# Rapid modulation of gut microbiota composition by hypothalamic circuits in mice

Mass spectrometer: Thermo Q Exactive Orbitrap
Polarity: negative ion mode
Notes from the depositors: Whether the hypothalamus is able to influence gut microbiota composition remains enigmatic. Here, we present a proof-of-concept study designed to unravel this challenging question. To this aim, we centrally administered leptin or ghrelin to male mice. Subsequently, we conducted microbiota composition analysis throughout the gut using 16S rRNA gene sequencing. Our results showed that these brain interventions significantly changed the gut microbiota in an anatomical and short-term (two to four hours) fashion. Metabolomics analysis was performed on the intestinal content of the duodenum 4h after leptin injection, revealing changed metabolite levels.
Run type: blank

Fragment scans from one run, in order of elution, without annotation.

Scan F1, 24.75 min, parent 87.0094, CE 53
> 87.0097 / 100
> 73.6251 / 26
> 56.3313 / 20
> 50.9162 / 20

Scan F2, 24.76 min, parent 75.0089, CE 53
> 75.0090 / 100
> 72.9937 / 5
> 51.1870 / 5
> 58.1200 / 4

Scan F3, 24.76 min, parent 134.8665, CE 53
> 134.8667 / 100
> 91.9910 / 7
> 89.0252 / 6
> 86.9943 / 3

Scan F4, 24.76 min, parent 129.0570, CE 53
> 84.9438 / 100
> 61.9885 / 15
> 50.8962 / 9

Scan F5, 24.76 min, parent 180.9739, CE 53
> 92.9207 / 100
> 91.9904 / 87
> 68.9959 / 51
> 83.0255 / 50
> 61.9882 / 44
> 98.0920 / 34
> 63.8912 / 32

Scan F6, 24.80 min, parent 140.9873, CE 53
> 86.7118 / 100
> 61.8901 / 82
> 52.7011 / 80
> 88.5918 / 79
> 53.7879 / 78
> 73.9095 / 77
> 70.2947 / 76
> 54.5779 / 76
> 51.3657 / 74
> 69.4319 / 73
> 51.4071 / 63

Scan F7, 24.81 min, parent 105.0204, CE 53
> 59.0138 / 100
> 67.5708 / 10
> 54.5170 / 10
> 73.5621 / 9
> 51.1491 / 9
> 67.4321 / 9
> 53.0991 / 9

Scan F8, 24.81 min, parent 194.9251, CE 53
> 89.2231 / 100
> 176.3529 / 90
> 166.1402 / 90
> 123.4405 / 89
> 53.6658 / 83
> 69.3323 / 74
> 60.5405 / 68
> 53.3744 / 66

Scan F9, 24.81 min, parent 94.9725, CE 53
> 91.9917 / 100
> 68.0143 / 62
> 55.1814 / 47
> 71.4566 / 46
> 68.7610 / 46
> 55.3802 / 43
> 55.1000 / 43
> 57.4285 / 41

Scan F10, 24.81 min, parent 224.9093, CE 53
> 61.9884 / 100
> 104.9293 / 97
> 87.9260 / 53
> 103.9214 / 16
> 91.9935 / 14
> 91.9888 / 13
> 127.9478 / 13
> 105.9377 / 13
> 85.0311 / 12

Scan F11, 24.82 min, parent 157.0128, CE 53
> 89.0251 / 100
> 91.9899 / 80
> 110.0865 / 63
> 64.8753 / 58
> 95.3713 / 57
> 75.5154 / 55
> 69.2482 / 52

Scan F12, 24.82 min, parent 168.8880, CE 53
> 122.8955 / 100
> 61.9885 / 69
> 99.6573 / 45
> 83.6748 / 38
> 69.5409 / 38
> 71.1915 / 37
> 102.8846 / 35

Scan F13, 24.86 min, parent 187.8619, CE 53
> 61.9883 / 100
> 141.8695 / 58
> 159.8800 / 39
> 187.8622 / 6

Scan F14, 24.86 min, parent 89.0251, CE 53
> 89.0250 / 100
> 57.6458 / 3

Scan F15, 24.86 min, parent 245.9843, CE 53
> 61.9884 / 100

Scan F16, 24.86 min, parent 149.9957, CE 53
> 149.9956 / 100
> 138.9395 / 63
> 61.9508 / 56
> 71.9910 / 52
> 59.0852 / 46

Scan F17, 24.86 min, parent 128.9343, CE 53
> 84.9436 / 100
> 91.9913 / 20
> 125.0749 / 9
> 53.9430 / 8
> 102.0607 / 8
> 52.8963 / 6

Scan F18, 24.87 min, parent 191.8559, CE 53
> 61.9883 / 100
> 163.8752 / 35
> 145.8640 / 30
> 91.9909 / 24
> 181.7781 / 9
> 80.1048 / 8
> 73.0659 / 8

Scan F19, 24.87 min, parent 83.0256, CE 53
> 83.0255 / 100
> 80.9252 / 8

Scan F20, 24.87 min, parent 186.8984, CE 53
> 61.9884 / 100
> 122.8955 / 46
> 186.8990 / 12
> 91.9916 / 8
> 96.8852 / 5
> 76.0184 / 5
> 87.9405 / 5

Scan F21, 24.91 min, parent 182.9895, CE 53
> 68.9958 / 100
> 112.9872 / 25

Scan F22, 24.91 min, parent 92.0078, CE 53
> 57.4339 / 100
> 66.7895 / 95
> 68.3709 / 92
> 61.7525 / 83
> 55.0864 / 83
> 65.3359 / 76
> 66.2588 / 76

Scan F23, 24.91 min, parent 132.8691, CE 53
> 132.8692 / 100
> 68.9959 / 35
> 112.9871 / 6
> 91.9931 / 4

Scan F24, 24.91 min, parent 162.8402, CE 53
> 162.8404 / 100
> 61.9883 / 72
> 118.9945 / 29
> 107.8958 / 13

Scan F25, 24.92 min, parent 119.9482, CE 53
> 61.9883 / 100
> 54.1300 / 5
> 63.7416 / 5
> 83.6836 / 5
> 63.0900 / 4

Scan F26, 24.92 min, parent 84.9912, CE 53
> 84.9912 / 100
> 59.6567 / 14
> 55.7069 / 12

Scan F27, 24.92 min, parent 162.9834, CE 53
> 61.9883 / 100
> 118.9941 / 59
> 91.9916 / 26
> 158.8488 / 19
> 79.9426 / 17

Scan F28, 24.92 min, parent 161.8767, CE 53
> 61.9885 / 100
> 143.8666 / 44
> 161.8768 / 42
> 91.9900 / 39

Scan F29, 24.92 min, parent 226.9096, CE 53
> 61.9883 / 100
> 89.9265 / 49
> 90.9344 / 35
> 135.9204 / 16
> 68.9921 / 11
> 54.8921 / 11

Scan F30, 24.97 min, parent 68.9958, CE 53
> 62.5582 / 100
> 53.3485 / 98
> 55.4570 / 90
> 58.5081 / 86
> 58.0750 / 85
> 50.0213 / 75

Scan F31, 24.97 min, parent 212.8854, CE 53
> 120.9002 / 100
> 61.9883 / 57
> 68.9959 / 11
> 60.0751 / 7
> 184.9028 / 7
> 53.9329 / 5

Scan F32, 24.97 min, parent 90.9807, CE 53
> 79.9356 / 100

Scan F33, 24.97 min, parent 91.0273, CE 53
> 74.4427 / 100
> 59.7767 / 95
> 64.4909 / 90
> 56.6431 / 85

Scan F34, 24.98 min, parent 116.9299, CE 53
> 99.9269 / 100
> 116.9300 / 54
> 91.9924 / 27
> 72.0418 / 15
> 59.0137 / 14

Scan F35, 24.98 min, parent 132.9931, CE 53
> 68.9958 / 100
> 112.9874 / 21
> 91.9923 / 13
> 73.9642 / 11
> 57.9816 / 11

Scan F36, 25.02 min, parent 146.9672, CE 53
> 61.9883 / 100

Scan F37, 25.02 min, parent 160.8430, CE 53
> 160.8435 / 100
> 154.6347 / 13
> 86.5128 / 12
> 91.9939 / 12
> 116.2320 / 12
> 103.2371 / 12
> 146.5327 / 11
> 77.7543 / 11
> 77.8878 / 10

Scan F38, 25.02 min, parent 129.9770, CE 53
> 61.9883 / 100
> 77.0268 / 2
> 73.8754 / 2

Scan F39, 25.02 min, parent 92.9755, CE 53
> 65.0143 / 100
> 66.8267 / 93
> 73.0767 / 85

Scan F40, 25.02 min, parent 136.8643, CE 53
> 136.8639 / 100
> 93.0357 / 16
> 92.9211 / 6
> 54.9955 / 6

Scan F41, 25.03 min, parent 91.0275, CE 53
> 75.5646 / 100
> 83.7161 / 99
> 79.2245 / 87
> 65.5664 / 78

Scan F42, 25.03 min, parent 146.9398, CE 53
> 61.9883 / 100

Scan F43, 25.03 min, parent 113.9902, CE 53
> 68.9962 / 100
> 69.9995 / 93
> 91.9901 / 30
> 65.8834 / 21

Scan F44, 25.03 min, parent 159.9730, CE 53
> 61.9883 / 100
> 141.8691 / 20
> 86.0226 / 4
> 68.9212 / 3
> 58.9569 / 3

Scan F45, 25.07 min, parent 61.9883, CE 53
> 61.9883 / 100

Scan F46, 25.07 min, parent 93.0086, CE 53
> 65.0145 / 100
> 86.8459 / 71
> 56.4347 / 65

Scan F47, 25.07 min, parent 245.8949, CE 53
> 61.9884 / 100

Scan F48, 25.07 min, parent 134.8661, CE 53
> 134.8668 / 100
> 89.0255 / 4
> 109.0684 / 3
> 58.9118 / 3

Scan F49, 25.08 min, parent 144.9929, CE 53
> 80.9963 / 100
> 91.9903 / 40
> 98.9732 / 28
> 78.9664 / 26

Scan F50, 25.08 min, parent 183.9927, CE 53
> 68.9959 / 100
> 69.9993 / 47
> 113.9904 / 27
> 91.9919 / 12
> 99.1156 / 5

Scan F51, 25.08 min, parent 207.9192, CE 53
> 61.9883 / 100
> 91.9930 / 13
> 179.1686 / 8
> 102.0422 / 7
